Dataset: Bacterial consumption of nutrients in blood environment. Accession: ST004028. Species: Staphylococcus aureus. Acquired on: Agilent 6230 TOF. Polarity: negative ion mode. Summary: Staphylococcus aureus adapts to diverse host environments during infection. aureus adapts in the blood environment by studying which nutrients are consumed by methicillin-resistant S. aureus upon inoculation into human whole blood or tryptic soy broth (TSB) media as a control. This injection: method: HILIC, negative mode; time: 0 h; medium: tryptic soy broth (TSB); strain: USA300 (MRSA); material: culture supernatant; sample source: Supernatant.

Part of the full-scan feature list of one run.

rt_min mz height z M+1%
11.53 389.215 1.2e4 - -
11.53 525.335 9.4e3 - -
11.53 564.306 6.9e3 - -
11.54 259.077 5.1e4 1 22
11.54 463.197 4.8e4 1 24
11.54 340.159 4.2e4 1 19
11.54 482.255 3.0e4 1 30
11.54 282.138 2.3e4 - -
11.54 558.320 2.3e4 - -
11.54 504.246 2.2e4 - -
11.54 612.366 2.1e4 - -
11.54 590.308 1.9e4 1 59
11.54 572.324 1.1e4 - -
11.54 159.980 9.9e3 - -
11.54 160.976 9.8e3 - -
11.54 613.344 8.9e3 - -
11.54 987.499 8.8e3 - -
11.54 673.368 8.5e3 - -
11.54 643.368 8.5e3 - -
11.54 148.948 6.9e3 - -
11.54 289.105 6.6e3 - -
11.54 330.219 6.6e3 - -
11.54 732.399 6.5e3 - -
11.56 312.153 2.4e4 - -
11.56 459.274 2.4e4 - -
11.56 575.276 2.3e4 - -
11.56 571.302 2.0e4 - -
11.56 84.008 2.0e4 - -
11.56 631.354 1.7e4 - -
11.56 327.065 1.7e4 - -
11.56 729.403 1.7e4 1 59
11.56 578.283 1.2e4 - -
11.56 302.125 1.1e4 - -
11.56 676.321 9.7e3 - -
11.56 767.444 9.0e3 - -
11.56 751.388 7.4e3 - -
11.56 389.036 7.3e3 - -
11.56 579.278 7.1e3 - -
11.56 697.411 6.8e3 - -
11.58 500.174 5.6e4 1 32
11.58 432.186 5.2e4 - -
11.58 174.955 3.6e4 - -
11.58 624.280 3.1e4 - -
11.58 602.300 2.9e4 1 37
11.58 532.284 2.6e4 1 43
11.58 355.230 1.7e4 - -
11.58 275.053 1.6e4 - -
11.58 427.188 1.2e4 - -
11.58 242.942 9.6e3 - -
11.58 351.080 8.0e3 - -
11.58 937.522 7.6e3 - -
11.59 310.150 5.0e4 - -
11.59 400.176 4.6e4 1 24
11.59 367.175 4.5e4 - -
11.59 642.294 4.3e4 1 35
11.59 426.269 2.8e4 1 30
11.59 810.451 2.5e4 1 47
11.59 658.360 2.1e4 1 46
11.59 416.247 2.1e4 1 30
11.59 442.261 1.4e4 - -
11.59 449.176 1.3e4 - -
11.59 456.278 1.3e4 - -
11.59 672.359 1.3e4 - -
11.59 607.314 1.2e4 - -
11.59 277.186 1.2e4 - -
11.59 625.292 1.2e4 - -
11.59 357.139 1.1e4 - -
11.59 616.321 1.1e4 - -
11.59 665.340 9.9e3 - -
11.59 424.154 8.9e3 - -
11.59 403.168 7.8e3 - -
11.59 476.241 6.8e3 - -
11.61 313.184 5.3e4 - -
11.61 614.333 4.2e4 - -
11.61 523.265 4.2e4 1 30
11.61 213.084 2.9e4 - -
11.61 230.075 2.7e4 - -
11.61 203.056 2.5e4 - -
11.61 753.432 2.2e4 1 48
11.61 615.329 1.8e4 - -
11.61 628.349 1.5e4 1 56
11.61 119.946 1.4e4 - -
11.61 441.194 1.1e4 - -
11.61 343.043 1.1e4 - -
11.61 243.093 1.0e4 - -
11.61 725.386 9.2e3 - -
11.61 499.171 9.2e3 - -
11.61 601.284 9.1e3 - -
11.61 142.980 7.8e3 - -
11.61 677.334 7.2e3 - -
11.61 673.352 6.9e3 - -
11.61 511.138 6.4e3 - -
11.63 322.068 5.1e4 - -
11.63 421.221 4.3e4 - -
11.63 832.423 3.3e4 1 47
11.63 521.283 2.5e4 - -
11.63 211.082 2.3e4 - -
11.63 646.310 2.2e4 1 45
11.63 661.287 1.5e4 - -
11.63 471.212 1.3e4 - -
11.63 260.135 1.3e4 - -
11.63 443.261 1.2e4 - -
11.63 205.054 1.0e4 - -
11.63 636.405 9.7e3 - -
11.63 553.287 9.4e3 - -
11.63 611.297 9.3e3 - -
11.63 497.302 7.7e3 - -
11.63 299.052 6.8e3 - -
11.64 372.223 3.9e4 - -
11.64 407.215 2.6e4 - -
11.64 415.182 2.5e4 - -
11.64 293.133 2.3e4 - -
11.64 347.161 1.6e4 - -
11.64 539.282 1.4e4 - -
11.64 201.122 1.3e4 - -
11.64 492.256 1.3e4 - -
11.64 245.024 1.3e4 - -
11.64 475.233 1.3e4 - -
11.64 129.975 1.2e4 - -
11.64 474.241 1.2e4 - -
11.64 634.335 1.1e4 - -
11.64 618.329 1.1e4 - -
11.64 491.267 1.1e4 - -
11.64 247.058 9.5e3 - -
11.64 469.212 9.3e3 - -
11.64 136.988 8.7e3 - -
11.64 700.334 7.2e3 - -
11.64 329.121 7.0e3 - -
11.64 565.244 6.9e3 - -
11.64 694.330 6.8e3 - -
11.64 377.074 6.7e3 - -
11.66 337.163 4.7e4 - -
11.66 386.239 3.5e4 - -
11.66 422.216 3.3e4 - -
11.66 507.265 2.6e4 - -
11.66 517.282 2.6e4 1 33
11.66 402.231 2.5e4 1 26
11.66 438.208 2.0e4 - -
11.66 683.396 1.9e4 - -
11.66 586.352 1.8e4 - -
11.66 477.253 1.7e4 - -
11.66 522.273 1.6e4 - -
11.66 496.249 1.3e4 - -
11.66 655.365 1.2e4 - -
11.66 566.292 1.1e4 - -
11.66 410.197 1.1e4 - -
11.66 439.202 7.1e3 - -
11.66 363.037 6.7e3 - -
11.66 690.311 6.5e3 - -
11.68 543.296 4.6e4 1 47
11.68 546.264 3.7e4 - -
11.68 296.134 2.1e4 - -
11.68 683.404 1.9e4 - -
11.68 443.128 1.4e4 - -
11.68 468.224 1.1e4 - -
11.68 598.353 1.1e4 - -
11.68 1156.632 1.0e4 1 68
11.68 630.336 9.7e3 - -
11.68 316.947 7.6e3 - -
11.68 251.095 7.0e3 - -
11.68 218.962 6.6e3 - -
11.69 526.251 5.6e4 - -
11.69 375.138 2.5e4 - -
11.69 277.069 2.5e4 - -
11.69 312.129 2.4e4 - -
11.69 332.159 2.1e4 - -
11.69 348.109 2.1e4 - -
11.69 382.185 2.1e4 - -
11.69 554.301 2.1e4 - -
11.69 326.147 2.1e4 - -
11.69 190.037 2.1e4 - -
11.69 1134.651 2.0e4 1 62
11.69 808.398 1.9e4 1 49
11.69 457.275 1.9e4 - -
11.69 424.206 1.3e4 - -
11.69 341.217 1.2e4 - -
11.69 535.248 1.1e4 - -
11.69 459.249 1.1e4 - -
11.69 429.236 9.5e3 - -
11.69 552.281 9.2e3 - -
11.69 348.170 9.1e3 - -
11.69 350.104 9.1e3 - -
11.69 440.206 8.2e3 - -
11.69 576.292 8.1e3 - -
11.69 495.209 7.9e3 - -
11.69 238.930 7.6e3 - -
11.69 306.918 7.6e3 - -
11.69 569.274 7.4e3 - -
11.69 192.035 6.7e3 - -
11.69 65.999 6.7e3 - -
11.69 135.027 6.4e3 - -
11.71 408.201 3.0e4 - -
11.71 417.162 2.7e4 - -
11.71 314.133 2.6e4 - -
11.71 463.202 2.6e4 - -
11.71 506.226 2.0e4 - -
11.71 473.267 1.6e4 - -
11.71 508.255 1.6e4 - -
11.71 650.351 1.6e4 1 45
11.71 388.216 1.4e4 - -
